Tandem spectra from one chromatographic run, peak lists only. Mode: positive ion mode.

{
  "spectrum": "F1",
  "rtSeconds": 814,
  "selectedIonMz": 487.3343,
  "data": [[192.965,1],[244.987,4],[275.038,15],[290.850,1],[307.219,1],[317.114,6],[318.270,1],[325.204,1],[333.124,2],[335.133,100],[336.215,7],[343.228,1],[349.228,3],[355.177,34],[356.242,7],[435.044,1],[443.241,2],[445.859,8],[451.269,2],[457.127,3],[457.824,1],[469.151,15]]
}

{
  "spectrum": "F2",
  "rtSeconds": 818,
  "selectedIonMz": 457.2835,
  "data": [[203.066,6],[204.900,2],[237.132,2],[250.220,1],[251.183,1],[264.971,6],[277.151,100],[279.163,65],[287.292,2],[295.268,42],[303.156,3],[313.234,1],[337.238,4],[339.202,2],[343.836,4],[355.148,1],[357.179,2],[359.066,1],[369.289,14],[371.288,9],[385.225,36],[386.298,2],[387.260,3],[397.489,1],[399.390,1],[409.258,1],[411.224,6],[413.207,2],[419.236,4],[425.335,2],[427.314,14],[439.386,71],[440.260,2]]
}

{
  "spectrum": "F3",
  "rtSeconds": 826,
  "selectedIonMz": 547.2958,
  "data": [[197.132,3],[225.180,2],[289.105,2],[305.273,1],[321.303,5],[333.166,4],[335.182,13],[336.193,7],[349.199,8],[350.098,100],[351.175,7],[358.405,2],[362.956,6],[367.262,9],[380.354,1],[383.221,2],[385.391,3],[386.160,2],[401.140,52],[402.191,2],[423.377,1],[443.263,6],[473.300,3],[483.355,1],[487.460,4],[499.272,50],[500.025,4],[501.390,2],[511.035,3],[512.270,2],[529.235,8],[530.335,1]]
}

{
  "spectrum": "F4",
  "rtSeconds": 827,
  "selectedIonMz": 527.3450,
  "data": [[243.270,1],[245.002,4],[261.314,3],[275.126,17],[289.048,4],[293.258,1],[295.088,1],[317.180,4],[332.986,1],[335.232,17],[336.221,3],[365.440,3],[367.181,6],[377.192,2],[389.433,10],[395.285,82],[396.334,3],[423.333,2],[437.342,100],[438.354,6],[440.678,2],[460.931,3],[463.427,1],[467.271,5],[468.388,3],[479.398,6],[483.353,3],[489.297,1],[495.133,1],[497.057,4],[502.744,2],[506.029,2],[509.151,13],[510.530,3]]
}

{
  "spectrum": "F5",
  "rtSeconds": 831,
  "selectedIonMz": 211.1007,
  "data": [[80.925,2],[96.982,1],[108.909,10],[115.008,1],[118.966,34],[127.047,2],[133.121,13],[135.001,32],[136.911,4],[138.982,2],[147.017,4],[150.842,2],[153.148,1],[155.000,3],[165.050,2],[168.929,3],[170.055,4],[175.095,41],[179.070,3],[181.016,6],[183.063,10],[183.869,3],[193.057,100],[196.166,2],[202.190,2]]
}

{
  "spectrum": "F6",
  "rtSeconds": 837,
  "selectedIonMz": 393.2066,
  "data": [[174.848,9],[179.065,16],[185.002,10],[190.912,5],[195.107,21],[196.181,5],[197.121,6],[202.929,74],[205.121,8],[213.029,16],[213.926,10],[231.084,50],[235.210,8],[249.121,13],[256.295,12],[273.339,26],[279.056,31],[281.306,6],[289.120,6],[291.126,5],[293.337,9],[303.253,11],[305.138,9],[319.393,10],[335.345,52],[347.009,13],[349.195,17],[349.881,10],[351.924,51],[356.999,35],[359.763,14],[365.059,12],[375.140,100],[376.405,7],[377.185,5],[384.071,36]]
}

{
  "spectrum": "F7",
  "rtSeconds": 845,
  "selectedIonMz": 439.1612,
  "data": [[166.068,1],[176.985,2],[188.069,3],[201.027,21],[202.984,25],[207.059,3],[209.069,1],[210.112,5],[232.052,3],[254.749,1],[259.168,21],[261.256,100],[267.148,2],[277.183,7],[339.310,13],[349.264,2],[365.326,2],[369.325,6],[379.337,3],[381.223,4],[387.054,1],[391.166,1],[393.228,2],[394.206,1],[395.445,4],[397.948,2],[403.399,1],[415.325,2],[417.313,1],[421.146,13]]
}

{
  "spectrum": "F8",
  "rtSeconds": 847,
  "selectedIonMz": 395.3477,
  "data": [[117.000,8],[181.207,7],[184.964,13],[197.143,12],[203.196,7],[220.900,5],[226.261,7],[230.904,14],[232.972,82],[247.252,5],[251.163,5],[268.148,13],[275.126,100],[281.241,8],[295.199,7],[296.805,15],[300.296,15],[307.173,8],[308.886,4],[317.315,7],[322.934,11],[327.137,10],[335.379,6],[337.169,15],[341.008,18],[347.165,11],[349.245,28],[350.917,22],[353.847,17],[356.322,6],[360.287,20],[367.257,9],[371.360,29],[377.241,64],[378.320,12],[380.893,9]]
}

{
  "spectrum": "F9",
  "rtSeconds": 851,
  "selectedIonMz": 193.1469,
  "data": [[92.900,2],[94.940,5],[105.063,2],[107.073,3],[108.991,14],[118.977,23],[120.992,13],[122.907,9],[132.999,18],[135.078,22],[137.036,19],[146.964,3],[149.117,2],[151.013,14],[156.949,2],[161.042,3],[165.063,4],[175.129,100]]
}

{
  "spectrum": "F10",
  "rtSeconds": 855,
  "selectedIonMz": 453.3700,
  "data": [[185.056,3],[202.955,25],[229.073,4],[247.137,17],[273.044,6],[289.195,1],[291.168,100],[292.166,3],[323.306,2],[333.281,4],[353.967,1],[383.323,12],[391.374,1],[393.243,2],[395.252,55],[409.299,71],[410.312,2],[417.282,2],[435.269,6]]
}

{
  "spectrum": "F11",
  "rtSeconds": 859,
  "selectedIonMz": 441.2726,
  "data": [[200.957,40],[203.008,18],[261.152,21],[263.251,100],[279.119,10],[283.966,1],[287.228,1],[295.265,3],[297.170,3],[321.174,2],[360.015,3],[367.958,4],[375.441,3],[379.272,2],[381.240,2],[395.301,2],[397.257,16],[410.273,1],[411.029,1],[423.309,14]]
}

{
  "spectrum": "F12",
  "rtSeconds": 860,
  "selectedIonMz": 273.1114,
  "data": [[80.909,2],[90.985,1],[92.887,3],[96.868,1],[120.908,4],[146.978,2],[148.891,5],[159.158,5],[163.200,3],[167.194,8],[172.975,1],[177.201,1],[183.010,2],[185.047,10],[186.225,3],[189.065,7],[192.056,10],[199.220,6],[203.941,7],[208.826,5],[213.976,2],[215.041,51],[227.225,4],[228.984,1],[231.103,16],[231.938,4],[240.027,4],[240.912,6],[245.244,6],[250.169,1],[255.210,100],[256.299,4],[258.273,2],[259.790,9]]
}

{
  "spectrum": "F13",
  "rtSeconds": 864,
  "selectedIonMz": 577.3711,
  "data": [[188.982,2],[219.197,1],[235.287,1],[245.187,2],[263.014,1],[277.106,2],[325.169,1],[351.175,6],[360.989,2],[362.254,2],[365.287,17],[376.253,1],[379.005,5],[380.183,100],[381.217,15],[393.379,2],[415.143,2],[431.366,9],[499.212,2],[515.262,1],[529.313,14],[530.305,1],[541.125,2],[547.203,1],[559.268,2],[565.171,1],[568.138,1]]
}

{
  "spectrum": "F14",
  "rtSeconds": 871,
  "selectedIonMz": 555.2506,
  "data": [[243.153,8],[254.227,8],[261.060,7],[275.002,19],[297.256,8],[303.157,6],[305.022,8],[309.103,6],[317.191,9],[327.300,8],[329.195,8],[332.352,20],[335.173,100],[339.133,5],[343.280,8],[349.433,10],[357.139,10],[371.359,5],[393.117,9],[423.299,9],[436.942,5],[449.809,11],[452.035,9],[465.339,40],[478.317,12],[493.344,7],[497.293,11],[505.460,6],[507.673,23],[515.835,6],[519.286,11],[525.204,16],[525.820,6],[537.182,25],[545.710,14],[546.353,8]]
}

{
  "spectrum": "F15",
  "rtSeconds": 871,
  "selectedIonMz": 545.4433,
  "data": [[184.978,2],[203.955,1],[335.370,3],[343.178,2],[346.159,3],[347.326,1],[355.395,1],[362.927,1],[365.279,100],[366.427,4],[373.280,1],[383.403,21],[401.365,12],[402.242,2],[425.283,4],[443.356,8],[451.006,1],[483.266,48],[484.335,9],[485.327,24],[486.184,5],[497.375,4],[499.038,1],[501.289,1],[509.189,2],[515.391,10],[516.653,6],[527.360,22],[528.387,3],[533.437,1]]
}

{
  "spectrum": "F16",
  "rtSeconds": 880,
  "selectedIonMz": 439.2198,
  "data": [[190.968,8],[200.886,4],[203.027,15],[204.237,1],[259.136,23],[261.170,42],[263.260,1],[277.153,11],[299.300,2],[353.356,2],[355.271,1],[369.206,100],[370.278,1],[377.165,2],[381.398,8],[395.335,1],[403.243,4],[408.319,2],[421.258,14]]
}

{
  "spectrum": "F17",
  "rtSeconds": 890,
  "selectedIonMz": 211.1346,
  "data": [[80.879,2],[94.938,1],[105.005,2],[108.950,10],[115.101,1],[118.865,27],[121.066,2],[123.101,2],[131.005,1],[133.010,8],[135.015,32],[137.021,1],[147.089,3],[148.816,2],[154.996,1],[168.963,6],[175.094,38],[177.209,2],[181.198,1],[183.116,3],[193.029,100],[195.855,3]]
}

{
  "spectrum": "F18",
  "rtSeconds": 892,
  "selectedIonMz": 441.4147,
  "data": [[126.965,1],[201.121,1],[202.974,32],[213.062,1],[242.155,1],[259.253,2],[261.209,41],[263.157,4],[269.277,5],[274.071,2],[277.154,8],[279.286,19],[289.020,3],[339.265,3],[353.394,3],[355.432,5],[364.232,2],[367.261,4],[367.981,9],[369.274,15],[371.331,100],[372.199,3],[379.364,3],[381.168,4],[383.426,2],[386.002,1],[396.109,2],[397.276,22],[398.097,4],[405.230,3],[409.253,5],[411.393,2],[414.434,1],[423.278,27],[424.242,2],[427.378,3]]
}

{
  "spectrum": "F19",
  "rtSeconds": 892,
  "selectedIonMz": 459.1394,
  "data": [[132.874,4],[135.050,16],[148.969,2],[150.974,1],[160.983,1],[175.042,24],[193.002,43],[211.184,100],[230.979,3],[248.911,3],[283.069,1],[321.316,1],[367.323,2],[379.123,2],[385.453,3],[399.292,2],[403.143,1],[423.167,28],[429.204,9],[434.118,1],[440.484,5],[441.216,22],[450.288,1]]
}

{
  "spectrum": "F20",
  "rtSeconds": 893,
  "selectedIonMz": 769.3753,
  "data": [[351.265,5],[363.168,9],[381.221,60],[382.243,3],[389.082,3],[410.199,19],[411.186,2],[487.353,62],[488.478,5],[505.389,100],[535.333,26],[535.971,3],[544.495,3],[545.211,11],[559.420,11],[577.231,4],[585.478,53],[586.463,7],[591.224,3],[601.427,3],[607.368,58],[621.482,3],[655.628,3],[721.299,39],[722.001,3],[722.629,7],[726.618,3],[732.970,3],[737.495,13],[739.386,86],[740.472,6],[746.479,4],[748.000,4],[750.530,2],[751.612,12],[754.498,4]]
}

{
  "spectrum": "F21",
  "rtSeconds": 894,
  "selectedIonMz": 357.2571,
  "data": [[137.038,2],[159.019,2],[183.134,2],[203.030,6],[206.976,5],[211.227,2],[216.217,2],[223.185,1],[229.150,3],[243.050,2],[254.252,8],[267.012,26],[268.038,23],[269.073,100],[269.994,4],[270.960,3],[277.924,3],[285.975,10],[286.874,11],[294.940,2],[297.276,12],[299.338,5],[300.060,2],[301.162,3],[307.299,8],[309.349,4],[310.108,2],[311.196,3],[313.240,4],[321.135,14],[325.168,50],[327.053,3],[329.154,6],[339.166,47],[341.173,6],[342.103,2]]
}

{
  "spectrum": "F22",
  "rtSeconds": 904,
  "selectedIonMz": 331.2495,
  "data": [[137.151,9],[145.064,3],[148.920,5],[161.153,7],[165.961,4],[177.107,8],[188.989,4],[193.099,5],[194.085,4],[202.878,9],[213.189,7],[225.115,9],[238.159,3],[241.037,3],[254.175,4],[255.184,3],[256.950,9],[259.323,6],[260.953,11],[263.059,4],[271.168,19],[273.293,46],[274.315,4],[275.012,5],[285.165,19],[287.136,20],[290.024,12],[294.960,6],[299.213,13],[300.363,3],[313.155,100],[313.949,22],[315.014,4],[316.163,26],[321.930,9],[322.869,18]]
}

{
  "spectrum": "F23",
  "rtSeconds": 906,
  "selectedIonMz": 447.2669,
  "data": [[164.923,2],[185.053,2],[205.046,2],[237.069,1],[257.156,3],[268.942,3],[275.122,20],[285.017,2],[305.248,3],[306.376,3],[315.247,100],[317.098,6],[319.143,12],[321.003,3],[329.256,7],[335.059,2],[341.105,3],[343.152,13],[345.011,4],[347.387,2],[361.296,3],[367.231,6],[387.350,4],[389.250,7],[391.165,1],[401.094,4],[403.332,4],[404.126,3],[411.202,7],[415.324,1],[416.425,10],[419.099,7],[429.104,33],[431.060,47],[433.007,3],[435.287,3]]
}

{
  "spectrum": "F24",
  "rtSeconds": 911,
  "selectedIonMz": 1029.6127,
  "data": [[427.499,14],[455.298,6],[501.336,25],[541.223,22],[555.002,6],[574.754,17],[619.429,100],[635.078,13],[649.510,9],[655.682,11],[726.889,9],[727.493,31],[763.492,4],[769.135,4],[803.761,19],[805.971,20],[815.218,14],[833.335,5],[881.638,21],[891.376,6],[902.399,39],[991.407,8],[993.412,24],[1011.446,15]]
}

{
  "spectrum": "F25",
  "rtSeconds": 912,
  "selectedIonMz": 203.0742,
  "data": [[81.018,4],[92.957,3],[94.909,18],[106.918,13],[109.012,11],[118.996,16],[120.969,10],[122.991,6],[133.023,26],[146.970,100],[157.087,1],[158.927,1],[160.987,36],[175.099,20],[185.082,19],[187.155,1],[188.137,2]]
}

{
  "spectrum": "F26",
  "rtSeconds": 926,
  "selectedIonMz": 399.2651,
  "data": [[135.178,4],[143.052,3],[169.133,4],[185.186,11],[189.134,7],[195.148,7],[197.135,7],[199.011,5],[202.995,11],[207.089,11],[225.028,5],[237.105,57],[238.985,11],[253.009,4],[255.291,45],[277.055,8],[279.271,47],[283.261,8],[293.272,8],[299.319,6],[309.191,6],[311.245,13],[313.206,4],[325.065,11],[326.354,6],[337.366,12],[339.380,9],[341.355,17],[343.054,10],[355.397,10],[358.126,11],[362.970,4],[369.455,3],[377.747,11],[381.157,100],[381.977,9]]
}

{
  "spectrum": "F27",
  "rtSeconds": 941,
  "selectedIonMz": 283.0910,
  "data": [[88.933,5],[94.967,5],[97.020,5],[108.952,6],[111.101,3],[121.139,7],[122.879,5],[130.997,7],[132.954,10],[133.902,13],[134.981,5],[149.070,3],[159.001,3],[163.175,3],[172.993,2],[177.134,13],[184.952,4],[187.183,2],[191.053,3],[209.206,13],[211.226,6],[212.149,4],[225.074,6],[227.124,5],[233.113,100],[237.210,3],[239.181,4],[241.278,10],[242.068,3],[245.992,2],[247.208,9],[251.113,15],[252.242,2],[255.056,10],[265.067,87],[267.076,26]]
}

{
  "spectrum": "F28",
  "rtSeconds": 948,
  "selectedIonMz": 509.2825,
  "data": [[289.234,3],[423.398,12],[447.342,3],[465.348,100],[473.337,1],[491.369,11],[500.731,1]]
}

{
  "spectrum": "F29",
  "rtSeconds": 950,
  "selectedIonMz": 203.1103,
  "data": [[94.919,17],[104.945,8],[106.935,12],[109.024,15],[118.956,12],[120.982,10],[123.024,3],[128.913,1],[132.984,25],[134.959,6],[147.051,100],[157.200,4],[161.042,35],[174.227,2],[175.087,20],[185.035,29],[186.164,1]]
}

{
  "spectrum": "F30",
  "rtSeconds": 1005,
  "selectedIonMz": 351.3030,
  "data": [[123.022,1],[145.076,2],[158.868,1],[160.049,1],[179.233,1],[193.044,3],[195.022,3],[203.091,2],[207.246,2],[221.123,3],[231.261,2],[235.268,8],[238.786,1],[241.173,10],[251.279,2],[253.177,16],[259.055,6],[261.276,1],[263.246,2],[266.084,2],[272.154,2],[275.175,8],[277.283,5],[279.067,2],[281.186,20],[291.088,10],[293.130,21],[297.220,3],[307.082,6],[315.126,5],[319.185,1],[323.214,2],[333.196,100],[334.044,2]]
}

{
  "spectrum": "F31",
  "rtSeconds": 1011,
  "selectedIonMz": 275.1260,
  "data": [[90.890,4],[104.968,13],[118.920,7],[120.897,4],[123.075,3],[130.918,11],[133.062,19],[145.051,26],[147.080,18],[149.079,4],[151.011,3],[156.938,7],[159.026,20],[160.944,17],[164.907,3],[168.870,8],[171.078,9],[173.113,15],[175.094,9],[177.021,3],[183.107,5],[188.936,3],[197.024,7],[199.007,5],[201.109,9],[204.983,6],[207.080,4],[213.265,4],[215.074,10],[217.008,4],[229.178,12],[233.269,8],[239.158,61],[247.172,18],[256.203,8],[257.252,100]]
}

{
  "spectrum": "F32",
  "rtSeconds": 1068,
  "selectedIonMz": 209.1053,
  "data": [[83.031,3],[96.874,1],[107.039,4],[108.894,4],[110.941,4],[121.022,3],[123.127,2],[124.917,23],[134.953,12],[137.085,3],[138.838,3],[148.917,4],[150.978,5],[153.032,100],[159.059,1],[163.199,9],[164.962,1],[167.016,11],[167.967,4],[173.148,3],[177.004,1],[181.031,17],[191.140,10],[192.880,4],[194.008,3]]
}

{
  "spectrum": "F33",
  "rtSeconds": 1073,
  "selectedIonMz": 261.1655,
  "data": [[81.078,8],[98.881,4],[115.996,6],[121.122,16],[135.121,24],[137.140,36],[144.917,7],[145.882,35],[148.999,54],[161.134,7],[167.037,5],[177.083,5],[187.181,24],[190.213,44],[191.224,17],[195.210,6],[201.167,22],[202.111,39],[205.077,100],[205.941,59],[215.079,15],[216.940,20],[218.066,9],[218.935,28],[220.011,14],[225.058,37],[233.058,14],[246.032,32],[247.072,33]]
}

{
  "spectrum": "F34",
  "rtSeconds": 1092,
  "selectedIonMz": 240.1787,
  "data": [[71.048,3],[80.961,18],[82.963,35],[84.894,17],[90.866,1],[92.948,1],[94.956,66],[96.884,2],[98.915,2],[106.942,1],[108.956,98],[110.051,1],[123.006,32],[128.128,2],[132.905,1],[151.903,1],[155.909,2],[158.099,2],[163.099,5],[165.079,13],[166.093,1],[178.087,4],[183.127,100],[184.093,6],[186.043,1],[186.936,2],[194.110,4],[198.073,1],[207.962,3],[210.169,1],[212.032,9],[222.160,12],[226.191,1],[230.941,3]]
}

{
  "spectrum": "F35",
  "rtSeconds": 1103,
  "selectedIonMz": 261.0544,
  "data": [[79.943,4],[94.996,10],[116.909,5],[127.913,4],[130.068,4],[130.997,8],[134.825,6],[138.937,100],[144.989,10],[146.939,4],[151.049,4],[153.087,4],[154.869,6],[158.935,7],[161.020,7],[162.051,4],[163.108,13],[165.097,9],[172.937,23],[174.977,3],[177.111,10],[181.114,4],[186.822,5],[188.872,12],[191.014,6],[199.965,6],[203.971,5],[205.185,8],[205.925,17],[214.209,3],[214.970,3],[219.216,11],[225.124,16],[242.151,21],[243.182,61],[247.091,12]]
}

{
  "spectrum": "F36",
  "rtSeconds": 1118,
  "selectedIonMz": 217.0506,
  "data": [[71.086,2],[109.127,9],[110.999,2],[119.006,19],[121.035,16],[122.954,17],[132.973,27],[136.967,1],[142.996,13],[146.953,41],[149.151,6],[155.037,3],[157.050,14],[158.150,6],[161.115,42],[171.130,14],[172.809,8],[175.085,26],[175.916,6],[180.923,2],[189.103,53],[195.936,4],[199.022,100]]
}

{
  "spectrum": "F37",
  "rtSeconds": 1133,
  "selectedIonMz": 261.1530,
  "data": [[92.881,4],[106.971,3],[113.014,2],[119.049,4],[121.067,14],[125.141,6],[133.124,5],[135.061,3],[138.975,13],[145.072,8],[145.860,9],[146.965,11],[148.888,4],[151.148,3],[159.176,3],[161.073,2],[163.030,6],[172.947,6],[175.110,8],[176.979,8],[178.922,10],[186.960,7],[201.197,21],[202.140,6],[203.143,4],[204.900,2],[206.014,25],[217.085,8],[219.040,13],[227.059,3],[232.000,3],[233.178,11],[243.257,100],[246.238,11],[247.066,20],[249.259,22]]
}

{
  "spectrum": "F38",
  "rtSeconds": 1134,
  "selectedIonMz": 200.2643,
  "data": [[69.103,6],[70.893,68],[73.981,38],[84.969,90],[88.091,9],[100.935,13],[101.902,4],[109.045,6],[130.975,3],[139.855,27],[141.027,4],[144.062,14],[145.002,3],[155.847,3],[156.992,6],[158.958,100],[170.976,2],[172.062,25],[173.105,21],[182.049,15],[182.991,9],[185.171,14]]
}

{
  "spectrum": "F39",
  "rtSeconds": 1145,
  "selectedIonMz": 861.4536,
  "data": [[347.237,11],[365.191,2],[439.254,8],[509.262,15],[535.493,1],[537.409,100],[538.397,4],[583.492,2],[607.462,7],[608.428,1],[699.490,56],[700.401,2],[769.583,3],[815.056,1],[843.318,3],[861.458,26]]
}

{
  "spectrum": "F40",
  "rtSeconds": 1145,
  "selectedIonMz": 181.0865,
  "data": [[56.902,1],[80.965,4],[92.871,4],[94.882,12],[104.990,2],[106.946,14],[109.023,8],[110.935,24],[119.077,1],[120.923,7],[122.963,6],[124.876,34],[134.993,67],[137.063,4],[137.849,2],[138.901,7],[139.884,3],[144.946,38],[152.933,19],[163.062,100],[163.941,1]]
}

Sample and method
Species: Echinacea purpurea
Acquired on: LTQ XL
Preparation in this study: Plant material and supplements extracted; some extracts fractionated by water-methanol steps; analysed by LC-MS/MS on an LTQ XL.
Run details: material: cone extract
Data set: Analysis of botanicals and botanical supplements by LC-MS/MS-based molecular networking: approaches for annotating plant metabolites and authentication
